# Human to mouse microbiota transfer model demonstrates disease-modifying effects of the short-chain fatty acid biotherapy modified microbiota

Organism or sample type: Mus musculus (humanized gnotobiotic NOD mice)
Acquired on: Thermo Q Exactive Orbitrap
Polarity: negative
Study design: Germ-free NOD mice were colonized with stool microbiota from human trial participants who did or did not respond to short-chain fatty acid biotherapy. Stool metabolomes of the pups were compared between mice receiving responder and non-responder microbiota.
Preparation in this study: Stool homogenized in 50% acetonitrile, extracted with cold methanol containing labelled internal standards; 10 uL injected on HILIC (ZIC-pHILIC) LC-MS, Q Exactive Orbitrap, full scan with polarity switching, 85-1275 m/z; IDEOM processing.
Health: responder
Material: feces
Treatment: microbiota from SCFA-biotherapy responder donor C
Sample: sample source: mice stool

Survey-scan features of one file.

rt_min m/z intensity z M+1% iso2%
10.85 474.1251 3.6e6 - - -
10.87 135.0309 1.2e7 1 7 -
10.87 245.0484 5.1e6 - - -
10.87 351.0551 3.5e6 - - -
10.90 266.0891 1.3e7 - - -
10.90 289.0552 4.0e6 - - -
10.95 183.0296 4.8e6 1 10 -
10.95 217.1078 3.5e6 - - -
10.96 226.0354 1.8e7 - - -
11.02 286.0927 1.0e7 1 13 -
11.04 241.1078 9.8e6 - - -
11.04 231.0505 3.1e6 1 8 -
11.08 159.0772 9.9e6 - - -
11.11 214.0718 3.3e6 - - -
11.13 206.0818 4.0e6 - - -
11.14 119.0348 4.0e6 1 5 -
11.19 177.0402 1.4e7 1 7 -
11.20 222.0629 2.5e7 1 8 -
11.20 229.0714 7.3e6 - - -
11.22 202.0177 3.9e6 1 9 -
11.23 247.1184 6.6e6 1 12 -
11.23 187.0973 4.2e6 1 9 -
11.23 244.0462 3.5e6 - - -
11.28 158.0456 2.6e7 1 7 1
11.34 179.0559 1.5e7 1 8 -
11.34 289.0926 4.7e6 - - -
11.36 148.0436 5.8e6 - - -
11.42 155.0460 7.6e6 1 6 -
11.51 217.0715 1.3e7 1 9 -
11.54 221.0664 4.1e6 - - -
11.58 124.9912 9.4e6 1 2 5
11.58 203.0825 4.3e6 1 22 -
11.58 343.1621 3.2e6 1 17 5
11.60 193.0715 9.0e6 - - -
11.66 205.0715 3.2e6 - - -
11.69 266.0892 5.5e6 1 11 6
11.70 215.0559 4.2e6 1 10 -
11.72 222.0981 3.8e6 1 8 -
11.75 182.0457 9.6e6 1 9 -
11.77 153.0390 4.6e6 - - -
11.80 307.0854 5.3e6 1 13 -
11.81 151.0259 9.9e6 1 6 -
11.83 163.0610 6.4e6 1 7 -
11.86 242.0779 3.6e6 1 11 -
11.98 290.0878 5.7e7 1 13 2
11.98 214.0718 3.2e6 1 10 -
12.01 252.0733 3.5e6 1 8 -
12.04 283.0390 4.0e6 - - -
12.14 301.1038 1.3e7 1 12 -
12.18 149.0453 6.8e7 1 6 1
12.22 197.0122 1.7e7 1 6 4
12.28 294.0840 5.4e6 1 16 -
12.28 209.0664 5.1e6 1 8 -
12.33 275.0767 3.7e6 - - -
12.34 105.0191 1.5e7 1 4 1
12.37 254.0666 2.1e7 1 12 1
12.37 116.0715 7.7e6 1 7 -
12.42 165.0401 6.0e6 1 6 -
12.42 263.0558 4.2e6 1 16 -
12.51 184.9677 8.8e6 - - -
12.52 140.9779 3.6e6 - - -
12.52 323.0984 3.3e6 - - -
12.54 188.9390 1.6e7 - - -
12.55 122.9674 1.1e7 1 2 -
12.58 227.0227 6.6e7 1 7 4
12.58 162.9598 1.0e7 - - -
12.60 100.9854 2.0e7 1 2 -
12.61 206.9496 5.3e6 - - -
12.63 222.0404 8.7e6 1 12 -
12.64 359.1566 1.7e7 1 16 3
12.64 381.1386 3.3e6 1 18 -
12.66 114.0558 3.0e7 1 6 -
12.67 166.9571 8.6e6 - - -
12.71 282.0839 3.4e6 - - -
12.71 330.0604 3.3e6 1 15 -
12.80 135.0297 2.0e7 - - -
12.80 172.0613 1.1e7 1 9 -
12.80 191.0558 4.8e6 - - -
12.80 294.9032 3.7e6 - - -
12.81 228.9314 1.1e7 - - -
12.83 194.0431 3.5e6 1 9 -
12.84 167.0130 3.3e6 - - -
12.87 262.0929 6.4e6 1 12 -
12.96 326.0993 3.6e6 - - -
13.01 144.9752 8.7e6 - - -
13.02 180.0663 1.9e7 1 13 1
13.02 321.0488 8.5e6 1 11 -
13.04 165.0402 2.2e7 1 6 2
13.05 202.0484 4.7e6 - - -
13.07 237.0402 4.0e6 1 12 -
13.08 274.1045 3.5e6 - - -
13.13 179.0559 1.6e7 1 6 -
13.14 180.9810 2.0e7 1 5 4
13.17 305.0874 4.8e6 - - -
13.23 389.0750 6.8e6 1 15 6
13.36 308.0984 5.8e6 1 14 -
13.36 247.0820 3.9e6 1 10 -
13.37 221.0664 4.1e6 1 11 4
13.39 251.0557 5.7e6 1 14 -
13.46 238.0719 3.5e6 1 20 -
13.60 302.1353 4.1e6 1 15 3
13.62 301.1039 4.8e6 1 13 -
13.62 340.1507 4.4e6 1 17 -
13.63 312.0946 8.9e6 - - -
13.69 188.0439 9.0e6 1 8 -
13.72 122.0722 2.1e7 1 7 -
13.72 166.0618 1.4e7 1 8 -
13.74 138.0195 1.6e7 1 7 -
13.74 182.9966 9.3e6 1 5 2
13.80 327.0870 4.0e6 - - -
13.92 154.0620 5.1e6 1 8 -
13.94 305.1350 5.7e6 1 16 3
13.94 258.0612 3.2e6 1 11 -
14.09 254.0666 8.4e6 - - -
14.10 318.0955 3.2e6 - - -
14.26 289.1401 5.2e6 1 15 2
14.38 195.0507 2.1e7 1 7 2
14.38 230.0666 6.6e6 1 10 2
14.42 257.0663 1.5e7 1 13 2
14.44 188.0561 3.8e7 1 7 1
14.44 216.0509 3.1e7 1 9 2
14.50 118.0508 3.3e6 1 5 -
14.51 227.1146 5.6e6 1 10 -
14.53 154.0619 7.6e6 - - -
14.59 215.0325 8.9e6 - - -
14.61 193.0350 4.7e6 1 6 -
14.80 88.0402 3.0e6 1 5 -
14.85 168.0275 8.7e6 1 7 -
14.85 215.0557 3.6e6 - - -
14.86 128.0351 1.1e7 1 5 -
14.88 146.0456 1.9e8 1 6 1
14.88 102.0558 3.1e6 1 8 -
14.91 306.0491 4.1e6 1 10 -
14.94 177.0401 1.1e7 1 8 -
15.00 174.0404 4.2e7 1 7 1
15.02 89.0244 3.3e6 - - -
15.03 240.0509 4.8e7 - - -
15.05 186.0404 1.7e7 1 7 -
15.05 145.0616 9.2e6 1 11 -
15.06 271.1408 5.3e6 1 12 -
15.08 241.0550 5.0e6 - - -
15.09 161.0453 5.3e6 1 7 -
15.09 217.0359 4.8e6 - - -
15.09 89.0242 4.1e6 - - -
15.09 113.0242 4.0e6 - - -
15.09 101.0242 3.1e6 - - -
15.11 179.0558 1.4e7 1 7 -
15.11 226.0356 5.6e6 1 10 -
15.18 318.1301 2.1e7 1 13 3
15.24 132.0300 5.0e7 1 4 1
15.26 137.0404 3.3e6 - - -
15.28 299.1356 1.0e7 1 14 2
15.31 264.0721 7.6e6 - - -
15.31 218.0125 5.7e6 - - -
15.31 305.1349 3.3e6 1 14 -
15.37 116.0715 1.3e7 1 6 -
15.44 246.0437 3.2e6 - - -
15.47 124.0071 4.8e7 1 3 5
15.47 94.9804 3.0e6 - - -
15.50 214.0483 4.0e7 1 6 -
15.50 147.0297 2.2e7 1 6 1
15.63 334.1251 5.0e6 1 12 2
15.64 285.1200 3.2e6 1 11 -
15.67 117.0191 4.7e7 1 5 1
15.67 211.0245 7.7e6 1 9 2
15.73 271.0456 4.3e6 1 15 2
15.87 174.0881 1.4e7 1 7 1
15.89 131.0824 6.2e6 1 5 -
15.95 104.0352 3.2e6 1 4 -
16.01 301.1514 1.1e7 1 14 2
16.13 232.0282 3.8e6 1 10 6
16.26 145.0140 5.0e6 1 6 -
16.35 103.0035 1.4e7 - - -
16.38 262.0564 3.6e6 1 9 3
16.40 94.9804 3.4e6 - - -
16.41 287.1357 3.7e6 1 15 -
16.43 103.0035 1.7e7 1 4 1
16.67 133.0140 5.9e7 1 5 1
16.69 115.0035 6.9e6 1 5 1
16.72 116.9594 1.6e7 - - -
16.72 160.9491 1.2e7 - - -
16.84 95.9855 3.1e6 - - -
16.95 139.9753 4.9e6 - - -
17.10 355.1020 1.6e7 - - -
17.12 317.1459 1.8e8 1 13 2
17.12 635.2993 4.5e6 1 27 8
17.13 339.1289 4.8e6 1 13 -
17.13 94.9804 4.0e6 - - -
17.34 307.1507 3.9e6 1 15 3
17.87 454.2049 4.2e6 1 23 5
17.97 237.0402 4.3e6 - - -
18.37 335.1567 1.1e7 1 14 3
18.53 96.9599 3.6e6 - - -
18.67 96.9599 9.8e6 - - -
18.77 175.0245 3.1e6 1 7 1
18.78 96.9599 1.3e7 - - -
19.03 138.9705 5.9e6 - - -
19.36 275.0228 7.2e6 - - -
19.80 94.9804 3.1e6 - - -
20.34 385.0922 5.4e6 1 22 4
